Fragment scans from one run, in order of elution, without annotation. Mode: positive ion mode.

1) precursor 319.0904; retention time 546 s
317.1364 : 70 | 303.1242 : 49 | 302.1025 : 59 | 301.1069 : 78 | 300.1168 : 55 | 299.1100 : 34 | 291.1023 : 35 | 286.0612 : 42 | 274.1152 : 32 | 273.0964 : 100 | 258.0753 : 37 | 127.0862 : 36 | 120.0446 : 45 | 103.0414 : 32

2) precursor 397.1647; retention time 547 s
397.1672 : 100 | 381.1237 : 50 | 380.2112 : 31 | 379.1568 : 31 | 378.1786 : 42 | 368.1200 : 35 | 363.1182 : 27 | 337.1317 : 34 | 334.1203 : 31 | 313.0972 : 29 | 282.1188 : 50 | 268.1111 : 74 | 263.0942 : 37 | 120.0406 : 38

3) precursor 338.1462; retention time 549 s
336.1706 : 86 | 322.1090 : 68 | 320.1170 : 94 | 319.1154 : 99 | 302.1585 : 45 | 301.0922 : 100 | 277.1039 : 71 | 265.1088 : 38 | 162.0382 : 41 | 149.0760 : 38 | 136.0566 : 38 | 132.0637 : 43 | 116.0954 : 45 | 111.0488 : 36

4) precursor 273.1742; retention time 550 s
271.0982 : 73 | 257.1314 : 100 | 256.1033 : 67 | 218.0836 : 55 | 184.0788 : 59 | 158.0535 : 68 | 119.0738 : 63 | 115.0315 : 58 | 110.0685 : 63 | 109.0626 : 63 | 103.0577 : 71 | 94.0670 : 60 | 91.0461 : 66 | 79.0174 : 79

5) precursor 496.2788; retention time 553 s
496.2728 : 71 | 494.1963 : 100 | 480.1669 : 64 | 478.2556 : 89 | 476.1899 : 43 | 463.1552 : 39 | 460.2749 : 49 | 413.0909 : 42 | 393.1478 : 46 | 384.1331 : 39 | 364.1096 : 41 | 312.1223 : 59 | 300.1155 : 47 | 136.0625 : 79

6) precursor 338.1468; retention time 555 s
338.1465 : 100 | 323.1226 : 30 | 322.0953 : 16 | 320.1260 : 18 | 299.1438 : 19 | 296.1129 : 16 | 276.1005 : 16 | 274.1118 : 17 | 273.0797 : 16 | 142.0423 : 16 | 121.0686 : 20 | 113.1055 : 16 | 105.0776 : 16 | 98.0522 : 21

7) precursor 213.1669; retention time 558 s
166.1199 : 7 | 141.1409 : 8 | 140.1415 : 100 | 121.0713 : 10 | 116.0487 : 9 | 115.0539 : 22 | 114.0899 : 36 | 114.0329 : 9 | 113.0697 : 11 | 113.0279 : 13 | 112.0798 : 7 | 108.0647 : 12 | 100.0726 : 48 | 96.0799 : 7

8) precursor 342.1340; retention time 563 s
342.1338 : 100 | 340.1073 : 7 | 326.1295 : 9 | 325.1184 : 18 | 323.1090 : 14 | 312.1254 : 7 | 296.1017 : 9 | 284.0942 : 10 | 283.1266 : 9 | 269.0982 : 7 | 135.0877 : 9 | 130.0643 : 8 | 118.0578 : 7 | 105.0659 : 11

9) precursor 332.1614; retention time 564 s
330.1597 : 30 | 315.1161 : 13 | 314.1477 : 100 | 313.1213 : 18 | 312.1418 : 45 | 296.1434 : 12 | 286.1617 : 48 | 268.1301 : 14 | 146.0623 : 29 | 132.0472 : 18 | 128.0504 : 25 | 121.0674 : 11 | 120.0691 : 10 | 104.0518 : 10

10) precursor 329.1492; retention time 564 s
329.1456 : 27 | 313.1424 : 5 | 312.1384 : 32 | 311.1372 : 100 | 300.1302 : 5 | 286.1552 : 5 | 150.0869 : 4 | 133.0635 : 12 | 121.0653 : 9 | 120.0486 : 10 | 107.0499 : 7 | 106.0746 : 6 | 105.0685 : 20 | 103.0576 : 5

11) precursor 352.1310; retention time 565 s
350.1462 : 4 | 334.1411 : 4 | 331.0975 : 6 | 318.1128 : 3 | 295.0981 : 7 | 294.0926 : 19 | 293.0912 : 100 | 282.0948 : 6 | 281.0878 : 51 | 276.0877 : 8 | 275.0803 : 26 | 263.0796 : 17 | 105.0541 : 4 | 104.0476 : 4

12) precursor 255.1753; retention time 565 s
148.0314 : 7 | 138.0582 : 31 | 137.0488 : 7 | 133.0744 : 13 | 130.1598 : 8 | 122.0789 : 14 | 121.0720 : 24 | 115.0567 : 6 | 111.0622 : 7 | 110.0600 : 100 | 109.0756 : 10 | 108.0493 : 7 | 107.0666 : 20 | 103.0512 : 6

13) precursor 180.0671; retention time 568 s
151.1314 : 2 | 125.0712 : 2 | 123.0716 : 1 | 121.0488 : 11 | 120.0433 : 100 | 110.0681 : 2 | 108.0529 : 1 | 104.0185 : 2 | 103.0515 : 2 | 100.0683 : 1 | 98.0584 : 1 | 93.0512 : 4 | 92.0476 : 13 | 91.0331 : 2

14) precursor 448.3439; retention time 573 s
448.3406 : 100 | 446.3124 : 17 | 446.1781 : 12 | 430.3166 : 5 | 430.1434 : 5 | 386.1131 : 5 | 370.1118 : 4 | 359.1169 : 5 | 332.1289 : 5 | 331.1356 : 4 | 313.1109 : 5 | 283.1007 : 4 | 272.0846 : 5 | 251.1684 : 4

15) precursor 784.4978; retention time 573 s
784.4864 : 100 | 767.4800 : 42 | 704.2427 : 32 | 530.0742 : 32 | 470.1544 : 42 | 439.1348 : 32 | 427.1275 : 45 | 391.1794 : 32 | 385.1551 : 32 | 342.1104 : 44 | 333.1404 : 32 | 323.1084 : 32 | 295.1796 : 31 | 254.0831 : 36

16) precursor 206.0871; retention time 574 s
146.0498 : 58 | 136.0185 : 46 | 131.0437 : 46 | 130.1159 : 96 | 125.0624 : 55 | 121.0586 : 53 | 115.0514 : 47 | 114.0692 : 60 | 107.0570 : 46 | 105.0551 : 81 | 104.0462 : 85 | 95.0209 : 98 | 94.0207 : 100 | 89.0348 : 48

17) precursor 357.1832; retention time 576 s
357.1805 : 96 | 339.1368 : 4 | 321.1259 : 3 | 316.1755 : 13 | 315.1678 : 76 | 300.1438 : 4 | 299.1528 : 17 | 298.1426 : 100 | 239.1038 : 4 | 120.0504 : 5 | 119.0491 : 8 | 117.0636 : 5 | 107.0472 : 10 | 91.0510 : 4

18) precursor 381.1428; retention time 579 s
379.1729 : 29 | 365.1434 : 12 | 364.1606 : 25 | 363.1416 : 23 | 362.1421 : 13 | 347.1297 : 13 | 330.1049 : 14 | 317.1266 : 12 | 304.0710 : 11 | 279.1211 : 21 | 278.1047 : 100 | 203.0691 : 12 | 143.0689 : 11 | 117.0688 : 25

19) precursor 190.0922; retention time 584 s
130.0638 : 100 | 129.0421 : 41 | 128.0610 : 50 | 117.0549 : 59 | 116.0625 : 63 | 115.0514 : 46 | 108.8993 : 30 | 105.0385 : 10 | 104.0423 : 46 | 103.0489 : 49 | 95.0231 : 35

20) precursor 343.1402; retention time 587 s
341.2484 : 4 | 341.1368 : 4 | 327.0965 : 4 | 326.1357 : 4 | 324.1657 : 5 | 323.1086 : 5 | 299.2208 : 4 | 296.0997 : 4 | 282.1094 : 21 | 281.1031 : 100 | 259.1742 : 3 | 149.0253 : 12 | 121.0329 : 11 | 99.0967 : 3

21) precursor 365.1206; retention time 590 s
365.1237 : 100 | 363.1364 : 3 | 349.1876 : 3 | 347.1113 : 7 | 346.1848 : 4 | 312.1202 : 3 | 303.1251 : 4 | 302.0949 : 4 | 286.1541 : 15 | 280.1421 : 3 | 140.0450 : 3 | 130.0631 : 14 | 105.0687 : 5 | 91.0559 : 3

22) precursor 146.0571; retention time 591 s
131.0606 : 5 | 130.0660 : 4 | 119.0733 : 8 | 118.0652 : 100 | 117.0536 : 22 | 113.0264 : 7 | 101.0147 : 5 | 92.0544 : 5 | 91.0514 : 43 | 89.0368 : 12

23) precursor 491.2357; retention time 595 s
489.1635 : 21 | 473.2107 : 88 | 458.1760 : 20 | 319.1366 : 96 | 304.1726 : 15 | 301.1243 : 18 | 300.1335 : 62 | 282.1224 : 100 | 280.1215 : 14 | 274.0990 : 14 | 267.0697 : 13 | 259.1231 : 15 | 257.1251 : 16 | 105.0774 : 13

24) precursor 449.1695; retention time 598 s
447.3162 : 100 | 447.1619 : 36 | 446.3199 : 55 | 433.1395 : 36 | 432.1753 : 80 | 431.1600 : 55 | 430.1323 : 45 | 429.1577 : 47 | 389.1535 : 37 | 370.1175 : 33 | 331.1097 : 41 | 311.1458 : 41 | 270.1087 : 39 | 118.0610 : 64

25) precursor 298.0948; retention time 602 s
282.1100 : 8 | 281.0942 : 12 | 280.0987 : 8 | 262.0834 : 6 | 147.0573 : 16 | 146.0597 : 100 | 132.0422 : 11 | 129.0431 : 6 | 128.0483 : 16 | 120.0447 : 32 | 118.0640 : 28 | 105.0362 : 37 | 104.0466 : 18 | 91.0508 : 10

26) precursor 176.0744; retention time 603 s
159.8917 : 7 | 136.1092 : 28 | 117.0439 : 28 | 104.0484 : 29 | 103.0501 : 100 | 100.0705 : 32

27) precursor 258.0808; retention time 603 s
155.0506 : 15 | 143.0761 : 17 | 126.0356 : 100 | 121.0663 : 29 | 120.0384 : 18 | 117.0573 : 18 | 113.0418 : 15 | 109.0410 : 15 | 107.0691 : 27 | 103.0488 : 49 | 101.0908 : 15 | 100.0779 : 16 | 99.0205 : 39 | 98.0041 : 16

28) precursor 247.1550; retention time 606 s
174.1283 : 4 | 130.0551 : 3 | 121.0815 : 10 | 120.0795 : 100 | 119.0731 : 3 | 118.0645 : 4 | 117.0643 : 3 | 115.0508 : 3 | 113.0326 : 13 | 105.0666 : 14 | 104.0548 : 8 | 103.0517 : 69 | 100.0696 : 4 | 91.0496 : 11

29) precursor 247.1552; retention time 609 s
174.1247 : 4 | 121.0810 : 8 | 120.0790 : 100 | 119.0735 : 4 | 118.0619 : 6 | 117.0578 : 4 | 115.0540 : 4 | 113.0321 : 19 | 105.0685 : 14 | 104.0552 : 11 | 103.0515 : 95 | 102.0454 : 4 | 100.0728 : 5 | 91.0495 : 12

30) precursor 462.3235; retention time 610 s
462.3202 : 100 | 460.2684 : 5 | 446.3078 : 4 | 446.1853 : 2 | 445.3064 : 9 | 444.3085 : 48 | 358.2741 : 2 | 318.2385 : 1 | 316.2271 : 3 | 314.1060 : 2 | 261.2445 : 1 | 260.2324 : 10 | 130.0602 : 2 | 98.0942 : 3

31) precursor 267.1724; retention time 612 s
265.2943 : 21 | 265.1569 : 25 | 251.1135 : 37 | 182.0976 : 21 | 150.0478 : 23 | 142.1258 : 26 | 136.0536 : 33 | 135.0941 : 27 | 128.0598 : 23 | 122.0844 : 24 | 114.0848 : 36 | 108.0839 : 23 | 100.0727 : 100 | 95.0482 : 20

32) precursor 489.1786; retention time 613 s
487.1869 : 15 | 474.2155 : 6 | 473.2077 : 18 | 444.1587 : 7 | 431.1918 : 6 | 358.1298 : 17 | 357.1286 : 100 | 341.0737 : 6 | 323.1237 : 6 | 319.1417 : 8 | 299.1129 : 7 | 282.1188 : 15 | 260.1153 : 8 | 120.0767 : 8

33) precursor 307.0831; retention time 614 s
307.0850 : 100 | 291.1697 : 9 | 289.0801 : 14 | 288.2083 : 10 | 279.0894 : 12 | 261.0804 : 33 | 136.0524 : 8 | 120.0502 : 9 | 118.0633 : 8 | 117.0584 : 9 | 106.0442 : 43 | 105.0613 : 8 | 103.0510 : 13 | 91.0512 : 10

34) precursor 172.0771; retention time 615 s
133.0331 : 3 | 130.0489 : 32 | 128.0452 : 18 | 116.0555 : 19 | 113.0221 : 16 | 111.0738 : 23 | 107.0738 : 26 | 103.0477 : 19 | 102.0388 : 100

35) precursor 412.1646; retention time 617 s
410.2954 : 100 | 410.1911 : 60 | 393.3123 : 44 | 392.2375 : 44 | 377.3244 : 45 | 376.1600 : 53 | 312.1168 : 48 | 291.1426 : 46 | 257.2225 : 45 | 136.0586 : 69 | 130.0688 : 84 | 117.0629 : 75 | 108.0415 : 47 | 105.0264 : 46

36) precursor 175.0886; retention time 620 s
157.1279 : 8 | 157.0639 : 11 | 106.0541 : 50 | 105.0498 : 37 | 103.0489 : 100 | 96.0497 : 33

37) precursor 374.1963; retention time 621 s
356.1818 : 40 | 339.2000 : 22 | 338.1781 : 100 | 320.1585 : 22 | 319.1373 : 23 | 318.1021 : 22 | 308.1264 : 22 | 294.1928 : 35 | 282.1509 : 58 | 270.9818 : 23 | 172.0763 : 36 | 129.0543 : 42 | 128.0526 : 27 | 107.0881 : 26

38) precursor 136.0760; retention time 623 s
121.5921 : 29 | 120.5903 : 15 | 120.2720 : 10 | 120.0446 : 100 | 119.2134 : 49

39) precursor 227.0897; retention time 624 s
213.0582 : 3 | 185.0692 : 13 | 167.0593 : 3 | 141.0544 : 21 | 140.0504 : 100 | 134.0587 : 2 | 127.0556 : 2 | 116.0476 : 3 | 114.0314 : 11 | 113.0366 : 22 | 107.0443 : 4 | 105.0653 : 2 | 103.0536 : 2 | 92.0553 : 2

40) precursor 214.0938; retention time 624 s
168.0169 : 23 | 156.1552 : 23 | 154.0702 : 33 | 130.0669 : 53 | 120.0453 : 100 | 116.0449 : 28 | 115.0548 : 46 | 113.0604 : 24 | 109.0701 : 22 | 107.0782 : 31 | 103.0458 : 28 | 98.0646 : 21 | 97.0997 : 31 | 91.0526 : 29

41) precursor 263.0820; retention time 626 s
263.0852 : 100 | 222.0695 : 20 | 164.0475 : 17 | 143.9935 : 14 | 140.0507 : 25 | 132.0812 : 13 | 126.0389 : 14 | 115.0573 : 15 | 114.0516 : 15 | 113.0446 : 20 | 107.0924 : 17 | 105.0684 : 26 | 94.0540 : 19 | 91.0495 : 47

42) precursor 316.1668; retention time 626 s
314.1786 : 7 | 299.1495 : 26 | 298.1534 : 100 | 297.1017 : 7 | 282.1004 : 5 | 270.1519 : 12 | 256.1011 : 8 | 155.1136 : 6 | 146.0614 : 8 | 130.0635 : 24 | 126.0914 : 6 | 118.0625 : 8 | 104.0468 : 12 | 91.0488 : 7

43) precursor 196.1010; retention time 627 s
150.0315 : 7 | 149.1099 : 8 | 136.0736 : 100 | 120.0358 : 8 | 118.0618 : 12 | 115.0485 : 8 | 112.0716 : 7 | 111.0308 : 9 | 110.0194 : 14 | 109.0593 : 8 | 107.0885 : 7 | 102.0422 : 8 | 99.0336 : 6 | 93.0558 : 31

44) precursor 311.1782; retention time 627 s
311.1773 : 100 | 309.1324 : 6 | 293.1551 : 18 | 292.1103 : 7 | 283.1227 : 4 | 282.1298 : 9 | 277.1559 : 2 | 276.1540 : 2 | 268.1140 : 3 | 265.1794 : 3 | 224.0685 : 3 | 109.0583 : 2 | 103.0549 : 2 | 91.0478 : 2

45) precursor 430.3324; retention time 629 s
430.3291 : 100 | 428.3161 : 6 | 428.1657 : 1 | 411.2101 : 1 | 410.3089 : 1 | 400.3177 : 1 | 383.3124 : 1 | 312.1265 : 1 | 309.0936 : 1 | 262.0898 : 1 | 261.0818 : 1 | 107.0774 : 1 | 99.0981 : 1 | 98.0925 : 15

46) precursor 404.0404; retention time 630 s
387.1543 : 53 | 386.1455 : 34 | 385.1011 : 21 | 343.1182 : 19 | 310.0227 : 29 | 287.0154 : 35 | 272.0912 : 22 | 270.0830 : 25 | 269.9859 : 24 | 144.0798 : 100 | 143.0715 : 25 | 120.0394 : 21 | 107.0450 : 45 | 104.0512 : 19

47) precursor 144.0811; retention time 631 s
117.0568 : 40 | 113.0253 : 21 | 112.0145 : 100 | 105.0647 : 34 | 102.0838 : 33 | 91.0509 : 54

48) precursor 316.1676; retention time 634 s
300.1353 : 4 | 299.1551 : 27 | 298.1525 : 100 | 288.1697 : 6 | 271.1541 : 3 | 270.1588 : 24 | 158.0732 : 4 | 132.0454 : 10 | 130.0660 : 17 | 118.0621 : 4 | 117.0676 : 3 | 114.0476 : 3 | 103.0547 : 4 | 91.0452 : 3

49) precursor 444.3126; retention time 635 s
444.3081 : 100 | 442.3300 : 5 | 442.2138 : 6 | 428.2941 : 7 | 427.2972 : 25 | 427.1131 : 5 | 426.3010 : 80 | 426.1527 : 5 | 425.1577 : 7 | 410.2735 : 6 | 409.1895 : 5 | 329.0695 : 6 | 268.9820 : 13 | 98.0904 : 6

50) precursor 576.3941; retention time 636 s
561.3180 : 40 | 559.2220 : 42 | 427.1707 : 38 | 421.1616 : 36 | 420.1143 : 41 | 402.1293 : 34 | 371.1371 : 37 | 361.1159 : 41 | 349.0647 : 35 | 331.1146 : 34 | 321.1237 : 39 | 317.1842 : 35 | 316.1605 : 100 | 276.0831 : 41

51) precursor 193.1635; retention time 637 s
147.1148 : 36 | 133.0946 : 20 | 121.0942 : 13 | 119.0839 : 26 | 117.0624 : 18 | 116.0602 : 17 | 109.1001 : 52 | 107.0833 : 54 | 105.0665 : 100 | 98.0614 : 13 | 95.0825 : 43 | 93.0694 : 29 | 92.0520 : 25 | 91.0534 : 26

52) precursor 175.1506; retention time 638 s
133.0803 : 39 | 131.0740 : 11 | 130.0641 : 29 | 120.0478 : 29 | 116.0708 : 25 | 116.0039 : 11 | 115.0688 : 59 | 108.0815 : 58 | 105.1183 : 31 | 105.0672 : 94 | 103.0526 : 100 | 99.0506 : 41 | 92.0619 : 34 | 91.0639 : 35

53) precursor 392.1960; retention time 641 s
390.1165 : 18 | 376.1970 : 14 | 374.1270 : 17 | 354.2408 : 18 | 346.1682 : 48 | 332.1374 : 15 | 316.1669 : 100 | 313.1054 : 16 | 299.0717 : 14 | 298.1566 : 53 | 293.1390 : 15 | 279.1122 : 16 | 158.0514 : 14 | 105.0606 : 18

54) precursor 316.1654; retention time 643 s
316.1631 : 48 | 314.1360 : 12 | 299.1529 : 23 | 298.1534 : 100 | 288.1667 : 15 | 270.1562 : 21 | 146.0559 : 7 | 132.0456 : 16 | 130.0629 : 63 | 121.0638 : 11 | 117.0484 : 7 | 114.0434 : 8 | 105.0591 : 5 | 103.0524 : 18

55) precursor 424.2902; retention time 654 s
410.2667 : 25 | 408.2484 : 100 | 407.2083 : 23 | 394.2470 : 38 | 392.2524 : 81 | 388.0857 : 26 | 381.1382 : 23 | 379.1461 : 37 | 363.1577 : 28 | 361.1025 : 30 | 276.1027 : 26 | 121.0694 : 31 | 105.0681 : 31 | 98.0925 : 60

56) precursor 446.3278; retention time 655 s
446.3234 : 100 | 444.3101 : 10 | 444.1708 : 2 | 429.3147 : 7 | 428.3107 : 20 | 414.2969 : 2 | 400.3026 : 3 | 385.1365 : 3 | 312.1291 : 4 | 302.2884 : 6 | 298.1067 : 3 | 268.9842 : 2 | 260.2406 : 5 | 98.0946 : 4

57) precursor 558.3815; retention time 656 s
558.3786 : 100 | 556.3029 : 3 | 540.1793 : 2 | 399.3434 : 3 | 398.3368 : 13 | 396.3243 : 3 | 380.3272 : 3 | 378.3239 : 2 | 353.1276 : 2 | 338.1209 : 2 | 309.1844 : 4 | 288.1172 : 2 | 117.0684 : 2 | 98.0934 : 10

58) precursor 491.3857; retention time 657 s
491.3823 : 100 | 489.3400 : 5 | 489.2247 : 5 | 474.1684 : 5 | 473.3676 : 9 | 430.3221 : 6 | 429.1495 : 4 | 347.1059 : 4 | 337.0870 : 7 | 330.0932 : 5 | 325.1045 : 4 | 284.1232 : 8 | 115.0557 : 5 | 107.0817 : 5

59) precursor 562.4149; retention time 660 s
562.4078 : 100 | 560.3920 : 34 | 560.1607 : 2 | 559.3827 : 2 | 541.1566 : 1 | 400.3431 : 2 | 399.3362 : 1 | 398.3486 : 2 | 382.3199 : 1 | 337.1053 : 1 | 319.1429 : 1 | 316.1178 : 1 | 99.0938 : 1 | 98.0924 : 5

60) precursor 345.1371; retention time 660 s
328.1355 : 20 | 327.2074 : 21 | 327.1094 : 40 | 326.1399 : 19 | 309.1153 : 21 | 285.1105 : 100 | 275.1895 : 24 | 151.0752 : 19 | 145.0296 : 43 | 121.0933 : 19 | 119.0527 : 20 | 118.0383 : 21 | 117.0331 : 87 | 91.0499 : 20

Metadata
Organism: Streptomyces
Instrument: GCT
Study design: Streptomyces isolates were obtained from marine sponges around an island and profiled by mass spectrometry. The runs are four different isolates without replicates or a designed comparison.
Sample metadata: material: bacterial culture isolated from marine sponge; setting: marine sponge-associated
Dataset: Streptomyces from around Sabang island
Repository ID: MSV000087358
